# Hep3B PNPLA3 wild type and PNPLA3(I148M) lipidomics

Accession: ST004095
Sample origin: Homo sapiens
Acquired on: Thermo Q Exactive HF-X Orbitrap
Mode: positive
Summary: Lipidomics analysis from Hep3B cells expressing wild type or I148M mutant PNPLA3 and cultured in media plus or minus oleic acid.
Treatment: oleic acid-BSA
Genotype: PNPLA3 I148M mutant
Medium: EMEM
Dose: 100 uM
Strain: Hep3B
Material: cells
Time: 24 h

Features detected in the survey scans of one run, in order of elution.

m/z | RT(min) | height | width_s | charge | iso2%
1517.022 | 18.65 | 6.1e5 | 13 | 1 | -
873.715 | 18.66 | 1.6e6 | 20 | - | -
660.665 | 18.66 | 1.3e6 | 9 | 1 | -
891.727 | 18.66 | 9.9e5 | 4 | - | -
679.679 | 18.66 | 8.7e5 | 8 | - | -
947.710 | 18.68 | 2.2e6 | 7 | 1 | 26
1455.006 | 18.68 | 1.6e6 | 8 | 1 | 43
963.684 | 18.68 | 1.1e6 | 6 | 1 | 25
911.709 | 18.68 | 6.0e5 | 7 | 1 | -
864.764 | 18.69 | 6.6e6 | 6 | 1 | -
898.734 | 18.69 | 7.3e5 | 4 | - | -
1393.985 | 18.69 | 6.6e5 | 12 | - | -
369.351 | 18.71 | 3.7e6 | 8 | 1 | -
917.795 | 18.71 | 3.1e6 | 21 | - | -
972.770 | 18.71 | 6.3e5 | 9 | - | -
916.795 | 18.72 | 3.0e6 | 17 | - | -
678.676 | 18.72 | 1.8e6 | 9 | - | -
966.812 | 18.72 | 1.8e6 | 7 | - | -
1421.941 | 18.72 | 1.7e6 | 9 | 1 | -
726.660 | 18.72 | 1.0e6 | 6 | 1 | 30
277.216 | 18.72 | 7.5e5 | 6 | - | -
685.553 | 18.72 | 6.5e5 | 7 | 1 | -
967.818 | 18.74 | 3.6e6 | 17 | - | -
845.662 | 18.74 | 3.6e6 | 6 | 1 | -
1399.963 | 18.74 | 3.1e6 | 11 | 1 | 43
973.725 | 18.74 | 1.4e6 | 6 | - | -
861.637 | 18.74 | 1.3e6 | 6 | 1 | -
663.571 | 18.74 | 1.2e6 | 7 | 1 | -
521.456 | 18.74 | 1.0e6 | 9 | - | -
295.226 | 18.74 | 9.2e5 | 8 | - | -
495.440 | 18.74 | 6.1e5 | 8 | 1 | -
778.691 | 18.75 | 5.3e6 | 18 | 1 | 21
752.676 | 18.75 | 3.3e6 | 9 | 1 | 15
783.645 | 18.75 | 8.5e5 | 17 | 1 | -
757.631 | 18.77 | 6.9e5 | 7 | 1 | -
871.678 | 18.78 | 7.2e6 | 8 | 1 | 13
942.809 | 18.78 | 3.0e6 | 7 | 1 | 33
887.652 | 18.78 | 2.5e6 | 8 | 1 | 29
922.752 | 18.78 | 1.7e6 | 10 | - | -
908.771 | 18.78 | 6.8e5 | 6 | - | -
1425.978 | 18.80 | 5.6e6 | 10 | 1 | 43
802.764 | 18.80 | 1.1e6 | 4 | 1 | -
905.798 | 18.80 | 6.4e5 | 4 | 1 | -
1493.021 | 18.81 | 4.4e6 | 10 | 1 | -
954.789 | 18.81 | 2.3e6 | 6 | 1 | -
1447.955 | 18.81 | 2.2e6 | 10 | 1 | 70
909.748 | 18.81 | 6.8e5 | 7 | - | -
878.777 | 18.81 | 6.4e5 | 5 | - | -
904.796 | 18.81 | 6.3e5 | 4 | - | -
750.733 | 18.81 | 6.2e5 | 4 | - | -
948.765 | 18.83 | 2.1e6 | 10 | 1 | -
790.759 | 18.83 | 1.9e6 | 4 | 1 | -
928.771 | 18.83 | 1.7e6 | 6 | 1 | -
881.720 | 18.83 | 1.4e6 | 22 | - | -
573.487 | 18.83 | 1.1e6 | 20 | 1 | -
934.783 | 18.83 | 8.5e5 | 10 | 1 | -
776.748 | 18.83 | 8.1e5 | 9 | 1 | -
957.783 | 18.83 | 6.8e5 | 6 | - | -
910.751 | 18.83 | 6.5e5 | 7 | 1 | -
621.487 | 18.83 | 6.3e5 | 8 | 1 | -
913.667 | 18.84 | 4.5e6 | 8 | 1 | 22
828.710 | 18.84 | 1.3e6 | 19 | - | -
846.693 | 18.84 | 1.2e6 | 14 | - | -
1425.390 | 18.84 | 7.8e5 | 4 | 1 | -
840.762 | 18.84 | 6.3e5 | 8 | 1 | -
866.777 | 18.86 | 2.1e6 | 5 | 1 | -
883.734 | 18.86 | 7.3e5 | 18 | 1 | -
995.782 | 18.87 | 3.3e6 | 6 | 1 | 28
973.725 | 18.87 | 2.8e6 | 5 | 1 | 29
682.614 | 18.87 | 1.5e6 | 7 | - | -
989.698 | 18.87 | 1.4e6 | 4 | 1 | 28
964.687 | 18.87 | 8.8e5 | 4 | - | -
214.364 | 18.87 | 7.1e5 | 14 | - | -
931.759 | 18.87 | 6.2e5 | 13 | - | -
880.736 | 18.89 | 3.8e6 | 7 | 1 | -
1451.993 | 18.89 | 3.6e6 | 10 | 1 | 49
947.709 | 18.89 | 2.9e6 | 5 | 1 | -
872.712 | 18.89 | 1.6e6 | 5 | - | -
1404.990 | 18.89 | 1.3e6 | 12 | 1 | 58
599.503 | 18.89 | 1.0e6 | 13 | 1 | -
963.683 | 18.89 | 8.1e5 | 4 | - | -
998.781 | 18.89 | 6.9e5 | 5 | 1 | -
602.522 | 18.89 | 6.1e5 | 16 | - | -
854.723 | 18.90 | 3.0e6 | 11 | 1 | -
994.785 | 18.90 | 1.9e6 | 5 | - | -
938.780 | 18.90 | 1.4e6 | 5 | 1 | -
488.482 | 18.90 | 8.9e5 | 4 | - | -
923.709 | 18.92 | 3.5e6 | 8 | 1 | -
964.795 | 18.92 | 2.3e6 | 6 | 1 | -
871.679 | 18.92 | 2.1e6 | 6 | - | -
994.841 | 18.92 | 1.7e6 | 10 | 1 | 32
1473.971 | 18.92 | 1.7e6 | 11 | 1 | 66
939.683 | 18.92 | 1.6e6 | 9 | 1 | 23
974.782 | 18.92 | 7.4e5 | 13 | 1 | -
804.710 | 18.93 | 6.2e6 | 12 | 1 | -
809.662 | 18.93 | 1.1e6 | 12 | 1 | 25
882.744 | 18.93 | 8.1e5 | 5 | - | -
800.686 | 18.95 | 8.4e5 | 27 | - | -
1431.005 | 18.96 | 3.8e6 | 11 | 1 | 40
920.823 | 18.96 | 3.4e6 | 21 | 1 | 26
863.651 | 18.96 | 3.2e6 | 7 | 1 | 21
968.824 | 18.96 | 2.4e6 | 13 | 1 | 25
604.537 | 18.96 | 1.1e6 | 20 | - | -
947.839 | 18.96 | 1.0e6 | 18 | 1 | -
926.783 | 18.96 | 7.5e5 | 18 | - | -
1413.980 | 18.96 | 6.2e5 | 8 | - | -
860.731 | 18.96 | 5.9e5 | 12 | - | -
847.677 | 18.98 | 8.2e6 | 6 | 1 | 24
821.662 | 18.98 | 6.0e6 | 5 | 1 | -
894.808 | 18.98 | 2.5e6 | 6 | 1 | 19
837.636 | 18.98 | 1.9e6 | 5 | 1 | -
930.754 | 18.98 | 9.4e5 | 5 | - | -
896.710 | 18.98 | 8.2e5 | 5 | - | -
578.521 | 18.98 | 7.9e5 | 5 | - | -
940.882 | 18.98 | 6.2e5 | 5 | 1 | -
790.691 | 18.99 | 7.0e6 | 6 | 1 | -
898.752 | 18.99 | 2.1e6 | 7 | 1 | -
956.768 | 18.99 | 1.1e6 | 11 | - | -
795.646 | 18.99 | 1.0e6 | 5 | - | -
884.772 | 18.99 | 6.7e5 | 6 | 1 | -
873.692 | 19.01 | 5.9e6 | 7 | 1 | -
1495.036 | 19.01 | 5.1e6 | 12 | 1 | -
234.097 | 19.01 | 9.3e5 | 42 | - | -
338.341 | 19.01 | 8.3e5 | 195 | - | -
204.098 | 19.01 | 6.5e5 | 27 | - | -
1498.049 | 19.01 | 6.3e5 | 15 | - | -
1478.009 | 19.01 | 6.1e5 | 7 | 1 | -
880.719 | 19.02 | 4.7e6 | 5 | - | -
1460.029 | 19.02 | 6.6e5 | 10 | - | -
850.698 | 19.02 | 5.9e5 | 10 | - | -
992.828 | 19.04 | 2.1e6 | 4 | 1 | -
367.336 | 19.04 | 1.4e6 | 5 | 1 | -
726.691 | 19.04 | 6.8e5 | 20 | - | -
787.622 | 19.05 | 3.9e6 | 8 | 1 | 30
822.716 | 19.05 | 3.7e6 | 7 | 1 | -
1457.020 | 19.05 | 3.6e6 | 11 | 1 | 49
949.724 | 19.05 | 2.0e6 | 8 | 1 | -
438.379 | 19.05 | 1.2e6 | 40 | - | -
1519.038 | 19.05 | 7.1e5 | 9 | 1 | -
297.242 | 19.05 | 6.7e5 | 10 | - | -
703.540 | 19.05 | 6.3e5 | 12 | - | -
467.409 | 19.06 | 2.9e6 | 7 | 1 | -
808.739 | 19.06 | 1.4e6 | 9 | 1 | -
682.614 | 19.06 | 9.9e5 | 7 | - | -
709.623 | 19.06 | 6.2e5 | 4 | - | -
1000.798 | 19.06 | 6.1e5 | 17 | - | -
982.786 | 19.06 | 5.8e5 | 8 | - | -
854.722 | 19.08 | 3.2e6 | 5 | 1 | -
999.741 | 19.08 | 1.8e6 | 5 | 1 | -
1515.350 | 19.08 | 1.6e6 | 5 | 1 | 74
965.699 | 19.08 | 9.7e5 | 12 | 1 | -
1015.715 | 19.08 | 8.7e5 | 5 | - | -
279.231 | 19.08 | 6.1e5 | 12 | - | -
878.816 | 19.08 | 6.0e5 | 4 | - | -
493.425 | 19.09 | 6.2e6 | 6 | 1 | -
813.637 | 19.09 | 5.7e6 | 12 | 1 | 19
848.733 | 19.09 | 5.0e6 | 12 | 1 | 20
495.441 | 19.09 | 4.8e6 | 8 | 1 | -
520.508 | 19.09 | 3.9e6 | 5 | 1 | -
750.696 | 19.09 | 3.5e6 | 5 | 1 | -
1541.364 | 19.09 | 2.3e6 | 7 | 1 | 65
834.756 | 19.09 | 2.0e6 | 8 | 1 | -
1021.797 | 19.09 | 1.2e6 | 5 | 1 | -
1423.960 | 19.09 | 1.1e6 | 14 | 1 | -
339.289 | 19.09 | 9.1e5 | 18 | - | -
1520.304 | 19.09 | 7.8e5 | 5 | 1 | -
892.795 | 19.11 | 5.9e6 | 10 | 1 | -
1392.990 | 19.11 | 3.4e6 | 11 | 1 | -
1567.381 | 19.11 | 2.3e6 | 7 | 1 | 81
973.725 | 19.11 | 1.8e6 | 4 | 1 | -
1546.319 | 19.11 | 1.3e6 | 6 | 1 | 83
419.315 | 19.11 | 1.3e6 | 121 | - | -
1572.337 | 19.11 | 1.2e6 | 10 | 1 | 72
944.822 | 19.11 | 1.2e6 | 11 | - | -
776.748 | 19.11 | 9.2e5 | 5 | - | -
904.832 | 19.11 | 7.5e5 | 18 | - | -
1375.965 | 19.11 | 6.9e5 | 8 | - | -
880.736 | 19.13 | 7.5e6 | 5 | 1 | 25
1401.979 | 19.13 | 2.9e6 | 11 | 1 | 43
802.764 | 19.13 | 9.2e5 | 8 | 1 | -
1038.854 | 19.13 | 8.4e5 | 4 | - | -
911.707 | 19.13 | 6.9e5 | 5 | - | -
804.779 | 19.14 | 5.0e6 | 5 | 1 | 20
730.661 | 19.14 | 1.1e6 | 14 | - | -
839.652 | 19.16 | 4.8e6 | 12 | 1 | -
830.724 | 19.16 | 4.4e6 | 22 | 1 | -
893.742 | 19.16 | 2.8e6 | 6 | - | -
1449.972 | 19.16 | 2.4e6 | 11 | 1 | -
964.908 | 19.16 | 1.2e6 | 36 | - | -
688.520 | 19.16 | 9.5e5 | 33 | - | -
1046.816 | 19.16 | 8.6e5 | 4 | - | -
918.700 | 19.16 | 6.2e5 | 9 | - | -
889.667 | 19.17 | 2.9e6 | 9 | 1 | -
875.752 | 19.17 | 2.6e6 | 11 | - | -
518.493 | 19.17 | 1.1e6 | 5 | - | -
1598.351 | 19.17 | 9.9e5 | 12 | 1 | -
1483.039 | 19.17 | 6.7e5 | 8 | - | -
873.693 | 19.18 | 7.1e6 | 8 | 1 | -
1644.415 | 19.18 | 2.0e6 | 6 | - | -
946.836 | 19.18 | 1.3e6 | 17 | - | -
1427.994 | 19.20 | 5.8e6 | 11 | 1 | 36
932.769 | 19.20 | 2.9e6 | 11 | 1 | -
847.677 | 19.20 | 2.8e6 | 6 | 1 | -
925.770 | 19.20 | 2.0e6 | 7 | - | -
860.770 | 19.20 | 2.0e6 | 11 | 1 | -
1695.442 | 19.20 | 1.7e6 | 7 | 1 | 86
1669.429 | 19.20 | 1.7e6 | 7 | 1 | 85
822.734 | 19.20 | 1.3e6 | 9 | - | -
595.471 | 19.20 | 9.6e5 | 7 | - | -
878.731 | 19.20 | 7.9e5 | 4 | - | -
1719.439 | 19.20 | 6.6e5 | 6 | 1 | -
915.683 | 19.21 | 4.6e6 | 6 | - | -
950.779 | 19.21 | 3.3e6 | 7 | 1 | 36
550.490 | 19.21 | 3.2e6 | 8 | - | -
1593.395 | 19.21 | 1.8e6 | 12 | - | -
1674.381 | 19.21 | 1.0e6 | 7 | 1 | 69
930.847 | 19.21 | 8.7e5 | 10 | 1 | -
1600.357 | 19.21 | 6.8e5 | 8 | - | -
935.778 | 19.21 | 6.3e5 | 5 | - | -
1619.410 | 19.23 | 2.0e6 | 8 | 1 | 69
1456.017 | 19.23 | 1.9e6 | 14 | - | -
1645.423 | 19.23 | 1.5e6 | 9 | 1 | 42
1721.454 | 19.23 | 1.2e6 | 4 | - | -
1643.412 | 19.23 | 1.1e6 | 7 | - | -
504.040 | 19.23 | 8.7e5 | 80 | - | -
512.300 | 19.23 | 8.6e5 | 25 | - | -
1700.396 | 19.23 | 8.5e5 | 5 | 1 | -
891.672 | 19.23 | 8.1e5 | 7 | - | -
1650.377 | 19.23 | 7.8e5 | 8 | - | -
204.677 | 19.23 | 6.3e5 | 11 | - | -
874.749 | 19.24 | 4.9e6 | 11 | - | -
573.487 | 19.24 | 2.8e6 | 18 | 1 | -
523.472 | 19.24 | 2.6e6 | 6 | 1 | -
1624.368 | 19.24 | 1.2e6 | 7 | 1 | -
876.756 | 19.24 | 1.2e6 | 12 | - | -
411.361 | 19.24 | 9.4e5 | 4 | - | -
825.616 | 19.24 | 6.6e5 | 11 | - | -
597.487 | 19.24 | 6.3e5 | 6 | - | -
679.634 | 19.24 | 6.2e5 | 32 | - | -
519.440 | 19.26 | 4.0e6 | 10 | 1 | -
1594.399 | 19.26 | 2.1e6 | 12 | 1 | -
754.691 | 19.26 | 2.0e6 | 5 | - | -
1475.985 | 19.26 | 1.9e6 | 10 | 1 | 55
724.680 | 19.26 | 1.7e6 | 4 | - | -
841.655 | 19.26 | 1.3e6 | 12 | - | -
885.673 | 19.27 | 6.9e6 | 5 | 1 | 17
1454.009 | 19.27 | 4.8e6 | 12 | 1 | -
601.518 | 19.27 | 2.9e6 | 14 | 1 | -
577.517 | 19.27 | 2.4e6 | 6 | - | -
902.649 | 19.27 | 2.1e6 | 4 | - | -
671.502 | 19.27 | 1.9e6 | 4 | - | -
603.440 | 19.27 | 1.8e6 | 6 | - | -
1655.391 | 19.27 | 1.8e6 | 4 | 1 | -
467.315 | 19.27 | 1.7e6 | 4 | - | -
1681.408 | 19.27 | 1.5e6 | 6 | 1 | 109
577.424 | 19.27 | 1.4e6 | 4 | - | -
703.655 | 19.27 | 1.3e6 | 16 | - | -
725.686 | 19.27 | 1.3e6 | 20 | 1 | -
399.252 | 19.27 | 1.3e6 | 6 | - | -
739.568 | 19.27 | 1.3e6 | 9 | - | -
659.505 | 19.27 | 1.3e6 | 5 | - | -
645.489 | 19.27 | 1.2e6 | 6 | - | -
1000.900 | 19.27 | 9.4e5 | 29 | - | -
1707.424 | 19.27 | 8.0e5 | 4 | 1 | -
727.565 | 19.27 | 6.9e5 | 4 | - | -
391.283 | 19.27 | 6.0e5 | 36 | - | -
936.743 | 19.29 | 2.7e6 | 5 | 1 | -
901.646 | 19.29 | 2.1e6 | 5 | - | -
781.613 | 19.29 | 1.9e6 | 6 | 1 | -
713.550 | 19.29 | 1.8e6 | 4 | - | -
214.363 | 19.29 | 1.7e6 | 19 | - | -
958.784 | 19.29 | 1.6e6 | 9 | - | -
535.378 | 19.29 | 1.4e6 | 5 | - | -
1026.811 | 19.29 | 1.2e6 | 5 | 1 | -
1267.156 | 19.29 | 1.1e6 | 5 | - | -
591.440 | 19.29 | 8.2e5 | 4 | - | -
523.378 | 19.29 | 7.5e5 | 4 | - | -
551.499 | 19.29 | 7.0e5 | 18 | - | -
760.675 | 19.29 | 6.7e5 | 5 | - | -
857.742 | 19.30 | 4.5e6 | 11 | - | -
945.822 | 19.30 | 2.3e6 | 6 | - | -
1251.138 | 19.30 | 1.4e6 | 4 | - | -
991.714 | 19.30 | 1.3e6 | 6 | 1 | -
939.740 | 19.30 | 8.1e5 | 5 | - | -
1028.914 | 19.30 | 6.4e5 | 9 | - | -
975.741 | 19.32 | 3.1e6 | 6 | 1 | 32
949.725 | 19.32 | 3.0e6 | 4 | 1 | -
965.698 | 19.32 | 9.2e5 | 5 | - | -
886.787 | 19.32 | 7.9e5 | 9 | - | -
1407.004 | 19.32 | 7.0e5 | 5 | - | -
546.284 | 19.32 | 6.9e5 | 47 | - | -
1001.754 | 19.33 | 2.0e6 | 5 | 1 | -
599.502 | 19.33 | 1.7e6 | 9 | - | -
1024.817 | 19.33 | 1.4e6 | 5 | - | -
966.701 | 19.33 | 1.1e6 | 4 | - | -
984.800 | 19.33 | 7.7e5 | 5 | - | -
913.725 | 19.33 | 6.0e5 | 4 | - | -
827.710 | 19.33 | 5.9e5 | 5 | - | -
856.738 | 19.35 | 7.7e6 | 12 | - | -
900.764 | 19.35 | 3.0e6 | 9 | 1 | -
536.437 | 19.35 | 6.2e5 | 5 | - | -
865.665 | 19.36 | 2.6e6 | 5 | 1 | 26
1433.020 | 19.36 | 2.2e6 | 11 | 1 | 53
545.456 | 19.36 | 2.2e6 | 5 | 1 | -
812.681 | 19.36 | 1.7e6 | 5 | 1 | -
886.747 | 19.36 | 1.5e6 | 8 | 1 | -
604.538 | 19.36 | 1.2e6 | 5 | - | -
995.847 | 19.36 | 1.1e6 | 5 | - | -
600.506 | 19.36 | 1.1e6 | 6 | - | -
867.783 | 19.36 | 8.9e5 | 5 | - | -
733.554 | 19.36 | 7.9e5 | 5 | - | -
681.595 | 19.36 | 6.9e5 | 34 | - | -
915.684 | 19.38 | 6.3e6 | 9 | 1 | -
950.780 | 19.38 | 4.8e6 | 9 | 1 | -
1497.049 | 19.38 | 2.7e6 | 18 | 1 | 57
785.662 | 19.38 | 1.8e6 | 8 | 1 | -
938.785 | 19.38 | 1.4e6 | 9 | - | -
853.726 | 19.38 | 1.1e6 | 4 | - | -
827.651 | 19.38 | 1.1e6 | 4 | - | -
837.608 | 19.38 | 7.9e5 | 4 | - | -
1695.444 | 19.38 | 7.8e5 | 7 | - | -
223.684 | 19.38 | 7.7e5 | 8 | - | -
686.657 | 19.38 | 7.1e5 | 22 | - | -
223.935 | 19.38 | 6.8e5 | 7 | - | -
819.773 | 19.38 | 6.2e5 | 5 | - | -
549.487 | 19.39 | 6.5e6 | 10 | - | -
214.365 | 19.39 | 2.6e6 | 10 | - | -
889.666 | 19.39 | 2.0e6 | 4 | 1 | -
886.983 | 19.39 | 1.5e6 | 6 | - | -
507.440 | 19.39 | 1.3e6 | 7 | - | -
887.973 | 19.39 | 1.2e6 | 6 | - | -
290.269 | 19.39 | 8.3e5 | 41 | - | -
350.326 | 19.39 | 7.7e5 | 5 | - | -
787.603 | 19.39 | 7.2e5 | 16 | - | -
754.692 | 19.41 | 6.0e6 | 6 | 1 | 16
873.693 | 19.41 | 4.6e6 | 5 | 1 | -
1459.035 | 19.41 | 3.6e6 | 12 | 1 | 42
1747.474 | 19.41 | 2.7e6 | 7 | 1 | 70
523.472 | 19.41 | 2.5e6 | 7 | 1 | -
1771.476 | 19.41 | 2.5e6 | 4 | 1 | -
658.509 | 19.41 | 1.9e6 | 23 | - | -
595.471 | 19.41 | 1.9e6 | 5 | - | -
571.472 | 19.41 | 1.8e6 | 5 | - | -
878.729 | 19.41 | 1.4e6 | 10 | - | -
1709.458 | 19.41 | 1.2e6 | 6 | 1 | 66
1752.428 | 19.41 | 8.1e5 | 7 | 1 | -
966.809 | 19.41 | 7.2e5 | 17 | - | -
408.368 | 19.41 | 6.6e5 | 59 | - | -
217.104 | 19.41 | 6.4e5 | 17 | - | -
1823.506 | 19.42 | 5.0e6 | 5 | 1 | 88
1797.492 | 19.42 | 3.6e6 | 5 | 1 | 107
962.815 | 19.42 | 3.3e6 | 7 | 1 | -
621.488 | 19.42 | 3.1e6 | 6 | 1 | -
649.519 | 19.42 | 3.1e6 | 7 | 1 | -
921.686 | 19.42 | 2.7e6 | 4 | - | -
937.784 | 19.42 | 2.1e6 | 8 | - | -
1721.459 | 19.42 | 2.0e6 | 7 | 1 | 83
561.487 | 19.42 | 1.8e6 | 11 | - | -
961.797 | 19.42 | 1.8e6 | 8 | - | -
1803.450 | 19.42 | 1.7e6 | 4 | 1 | -
904.746 | 19.42 | 1.6e6 | 8 | - | -
623.502 | 19.42 | 1.4e6 | 8 | - | -
1684.446 | 19.42 | 1.3e6 | 7 | 1 | -
556.441 | 19.42 | 1.2e6 | 300 | - | -
230.439 | 19.42 | 1.1e6 | 8 | - | -
639.582 | 19.42 | 1.0e6 | 11 | - | -
701.654 | 19.42 | 9.1e5 | 6 | - | -
876.801 | 19.42 | 6.1e5 | 9 | - | -
928.988 | 19.44 | 3.0e6 | 6 | - | -
912.661 | 19.44 | 2.7e6 | 6 | - | -
921.859 | 19.44 | 2.2e6 | 4 | - | -
913.648 | 19.44 | 2.1e6 | 6 | - | -
535.471 | 19.44 | 1.6e6 | 10 | - | -
230.188 | 19.44 | 1.4e6 | 6 | - | -
1828.463 | 19.44 | 1.4e6 | 4 | 1 | 86
230.195 | 19.44 | 1.1e6 | 6 | - | -
778.764 | 19.44 | 1.1e6 | 4 | - | -
452.394 | 19.44 | 1.0e6 | 14 | - | -
230.445 | 19.44 | 1.0e6 | 5 | - | -
992.824 | 19.44 | 9.8e5 | 9 | - | -
1778.445 | 19.44 | 9.6e5 | 6 | - | -
903.641 | 19.44 | 9.1e5 | 5 | - | -
1735.471 | 19.44 | 8.2e5 | 7 | - | -
790.589 | 19.44 | 6.8e5 | 9 | - | -
804.780 | 19.44 | 6.8e5 | 7 | - | -
936.794 | 19.45 | 2.8e6 | 11 | - | -
700.606 | 19.45 | 1.9e6 | 61 | - | -
548.475 | 19.45 | 7.7e5 | 7 | - | -
302.305 | 19.45 | 5.9e5 | 7 | - | -
637.623 | 19.45 | 5.9e5 | 6 | - | -
796.738 | 19.46 | 5.3e6 | 4 | 1 | -
1022.815 | 19.46 | 3.7e6 | 5 | 1 | -
1485.052 | 19.46 | 1.2e6 | 9 | 1 | -
533.456 | 19.46 | 1.0e6 | 9 | - | -
970.838 | 19.48 | 1.7e6 | 16 | - | -
913.725 | 19.48 | 9.7e5 | 8 | - | -
932.770 | 19.48 | 9.1e5 | 5 | - | -
951.740 | 19.49 | 6.1e6 | 6 | 1 | 24
837.693 | 19.49 | 4.0e6 | 7 | 1 | -
967.713 | 19.49 | 3.1e6 | 6 | - | -
